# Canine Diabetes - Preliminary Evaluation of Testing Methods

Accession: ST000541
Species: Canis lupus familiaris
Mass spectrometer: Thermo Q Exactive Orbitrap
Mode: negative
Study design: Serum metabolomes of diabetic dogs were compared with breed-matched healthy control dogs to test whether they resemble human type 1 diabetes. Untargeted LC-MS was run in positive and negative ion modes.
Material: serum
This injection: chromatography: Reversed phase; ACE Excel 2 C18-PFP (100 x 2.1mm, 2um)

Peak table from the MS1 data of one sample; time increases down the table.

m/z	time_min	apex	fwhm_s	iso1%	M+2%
211.981	6.10	5.4e4	67	-	-
465.019	6.10	4.9e4	4	-	-
387.003	6.10	3.8e4	3	-	-
447.038	6.10	3.8e4	4	-	-
491.028	6.10	3.7e4	4	-	-
103.003	6.11	4.0e5	63	4	-
269.089	6.11	3.8e5	3	13	-
625.153	6.11	3.5e5	3	-	-
397.031	6.11	3.2e5	4	17	-
368.085	6.11	2.2e5	3	-	-
325.032	6.11	2.1e5	4	13	34
381.067	6.11	1.9e5	3	-	-
571.131	6.11	1.9e5	3	-	-
619.107	6.11	1.9e5	3	-	-
365.051	6.11	1.8e5	3	-	-
311.063	6.11	1.5e5	3	-	-
132.030	6.11	1.5e5	83	-	-
148.025	6.11	1.5e5	53	-	-
131.035	6.11	1.1e5	6	-	-
403.074	6.11	1.1e5	3	-	-
146.010	6.11	1.1e5	58	-	-
155.010	6.11	1.1e5	37	-	-
284.076	6.11	9.0e4	3	-	-
441.021	6.11	8.9e4	4	22	-
115.015	6.11	8.8e4	88	-	-
352.090	6.11	8.5e4	3	-	-
330.070	6.11	8.4e4	3	-	-
158.009	6.11	7.9e4	46	-	-
100.988	6.11	7.9e4	4	-	-
365.085	6.11	7.7e4	3	-	-
201.015	6.11	7.2e4	50	-	-
127.999	6.11	7.0e4	41	-	-
413.003	6.11	6.7e4	4	-	-
247.047	6.11	5.9e4	3	-	-
134.023	6.11	5.8e4	3	-	-
425.057	6.11	5.2e4	3	-	-
230.956	6.11	4.9e4	11	-	-
375.080	6.11	4.6e4	3	-	-
485.012	6.11	4.4e4	3	-	-
663.097	6.11	4.3e4	3	-	-
383.095	6.11	3.7e4	3	-	-
191.020	6.11	3.6e4	4	-	-
177.041	6.11	3.6e4	6	-	-
115.999	6.12	8.3e4	57	-	-
372.115	6.12	7.4e4	3	-	-
88.902	6.12	4.0e4	3	-	-
193.036	6.12	3.5e4	6	-	-
153.042	6.14	3.3e4	5	-	-
298.917	6.15	1.3e5	6	16	-
232.974	6.15	5.6e4	13	-	-
160.026	6.16	9.4e4	14	-	-
304.914	6.16	5.6e4	6	-	-
136.932	6.19	4.4e4	77	-	-
116.072	6.19	3.8e4	5	-	-
97.066	6.21	5.2e4	4	-	-
181.037	6.21	4.8e4	4	-	-
293.082	6.21	3.9e4	4	-	-
159.066	6.22	2.2e5	4	-	-
277.086	6.22	1.6e5	4	-	-
169.098	6.22	5.7e4	4	-	-
142.087	6.22	3.6e4	4	-	-
318.061	6.23	4.4e5	3	-	-
320.058	6.23	1.4e5	2	-	-
394.061	6.23	1.2e5	3	-	-
418.086	6.23	9.4e4	3	-	-
412.043	6.23	7.9e4	3	-	-
170.092	6.25	2.9e5	4	-	-
180.067	6.25	1.5e5	5	-	-
132.995	6.25	1.4e5	4	-	-
316.067	6.25	1.3e5	4	-	-
117.019	6.25	9.4e4	9	-	-
210.972	6.25	9.2e4	4	-	-
226.072	6.25	8.2e4	4	-	-
338.019	6.25	7.0e4	5	-	-
188.986	6.25	7.0e4	8	-	-
247.076	6.25	6.3e4	3	-	-
288.073	6.25	5.8e4	3	-	-
208.062	6.25	5.7e4	4	-	-
238.079	6.25	5.4e4	4	-	-
147.046	6.25	5.2e4	3	-	-
156.013	6.25	4.9e4	4	-	-
284.001	6.25	4.7e4	5	-	-
202.018	6.25	4.4e4	3	-	-
112.023	6.25	4.3e4	3	-	-
413.103	6.25	4.2e4	4	-	-
289.945	6.25	4.1e4	5	-	-
131.999	6.25	3.8e4	5	-	-
307.986	6.25	3.7e4	5	-	-
445.119	6.25	3.6e4	3	-	-
564.193	6.25	3.6e4	3	-	-
429.075	6.25	3.5e4	3	-	-
288.950	6.25	3.3e4	4	-	-
114.020	6.26	2.7e5	93	-	-
118.015	6.26	2.1e5	91	-	-
330.974	6.26	1.9e5	7	12	-
97.004	6.26	1.8e5	5	-	-
148.955	6.26	1.4e5	6	-	-
157.025	6.26	1.4e5	65	16	-
300.047	6.26	1.3e5	5	-	-
310.002	6.26	1.1e5	5	-	-
362.017	6.26	9.7e4	5	-	-
187.036	6.26	8.9e4	58	-	-
276.048	6.26	4.4e4	5	-	-
266.945	6.26	4.2e4	5	-	-
460.983	6.26	4.1e4	4	-	-
139.040	6.26	3.8e4	5	-	-
222.030	6.26	3.5e4	5	-	-
303.974	6.26	3.3e4	5	-	-
217.989	6.27	2.5e5	6	-	-
286.984	6.27	2.3e5	6	9	-
112.004	6.27	1.9e5	64	-	-
138.031	6.27	1.7e5	63	-	-
92.007	6.27	1.4e5	4	-	-
102.019	6.27	1.3e5	87	-	-
171.041	6.27	1.1e5	75	-	-
139.015	6.27	1.1e5	70	-	-
142.015	6.27	9.6e4	60	-	-
79.957	6.27	9.1e4	6	-	-
276.955	6.27	7.6e4	6	-	-
208.976	6.27	6.6e4	7	-	-
215.032	6.27	5.2e4	69	-	-
231.026	6.27	5.1e4	54	-	-
124.016	6.27	5.0e4	7	-	-
185.020	6.27	3.7e4	46	-	-
338.990	6.27	3.5e4	4	-	-
92.025	6.29	1.9e5	18	-	-
169.025	6.29	1.1e5	66	-	-
348.955	6.29	3.8e4	8	-	-
268.953	6.29	3.8e4	41	-	-
203.002	6.30	9.3e4	6	-	-
246.098	6.30	5.2e4	3	-	-
236.060	6.30	5.1e4	8	-	-
159.030	6.30	4.3e4	4	-	-
141.019	6.31	2.3e5	4	-	-
209.007	6.31	5.7e4	3	-	-
199.981	6.31	5.4e4	87	-	-
196.921	6.31	4.7e4	22	-	-
89.075	6.33	6.1e4	6	-	-
109.004	6.33	3.5e4	74	-	-
286.933	6.33	3.3e4	43	-	-
346.089	6.35	3.9e5	3	-	-
292.052	6.35	2.6e5	4	13	-
206.997	6.35	6.2e4	5	-	-
412.061	6.37	2.3e5	3	-	-
184.036	6.37	3.3e4	52	-	-
116.072	6.38	1.3e5	3	-	-
159.077	6.38	1.3e5	3	-	-
220.065	6.41	1.1e5	4	-	-
296.065	6.41	5.8e4	3	-	-
224.963	6.41	5.6e4	44	-	-
284.918	6.41	4.4e4	42	-	-
92.025	6.46	2.1e5	68	-	-
294.065	6.46	4.7e4	3	-	-
156.067	6.48	9.6e4	16	-	-
144.030	6.49	9.4e4	75	-	-
236.056	6.49	6.6e4	4	-	-
253.083	6.50	4.3e5	4	-	-
190.051	6.50	3.9e5	4	12	-
173.045	6.50	2.2e5	3	-	-
275.065	6.50	2.2e5	4	-	-
209.093	6.50	5.6e4	4	-	-
144.046	6.52	6.0e4	4	-	-
131.035	6.53	8.3e4	5	-	-
245.114	6.56	5.3e4	4	-	-
205.072	6.56	5.2e4	3	-	-
283.068	6.57	7.4e4	3	-	-
161.082	6.57	4.9e4	3	-	-
103.015	6.59	1.3e5	104	-	-
188.093	6.62	6.2e4	4	-	-
173.009	6.62	5.4e4	5	-	-
99.008	6.62	4.8e4	39	-	-
158.082	6.62	3.5e4	5	-	-
169.098	6.63	1.0e5	4	-	-
142.087	6.63	7.7e4	4	-	-
141.056	6.64	5.7e4	3	-	-
188.056	6.64	4.4e4	6	-	-
270.989	6.64	4.2e4	5	-	-
490.121	6.64	3.3e4	4	-	-
96.009	6.66	1.1e5	81	-	-
182.057	6.66	5.1e4	72	-	-
219.078	6.67	1.1e5	3	-	-
143.035	6.67	8.9e4	3	-	-
149.028	6.68	2.3e5	3	-	-
99.020	6.68	1.3e5	100	-	-
281.089	6.68	9.0e4	3	-	-
145.026	6.68	4.1e4	78	-	-
226.047	6.68	3.6e4	54	-	-
170.833	6.70	4.5e4	34	-	-
178.996	6.70	4.4e4	4	-	-
129.020	6.71	1.4e5	4	-	-
137.036	6.71	1.3e5	90	-	-
127.015	6.71	1.1e5	339	-	-
111.009	6.71	6.7e4	4	-	-
112.015	6.71	3.5e4	98	-	-
225.088	6.73	3.2e5	4	-	-
296.100	6.73	7.0e4	3	-	-
86.024	6.73	6.7e4	82	-	-
130.087	6.74	3.7e5	3	-	-
198.052	6.74	3.5e4	39	-	-
143.071	6.75	1.5e5	3	-	-
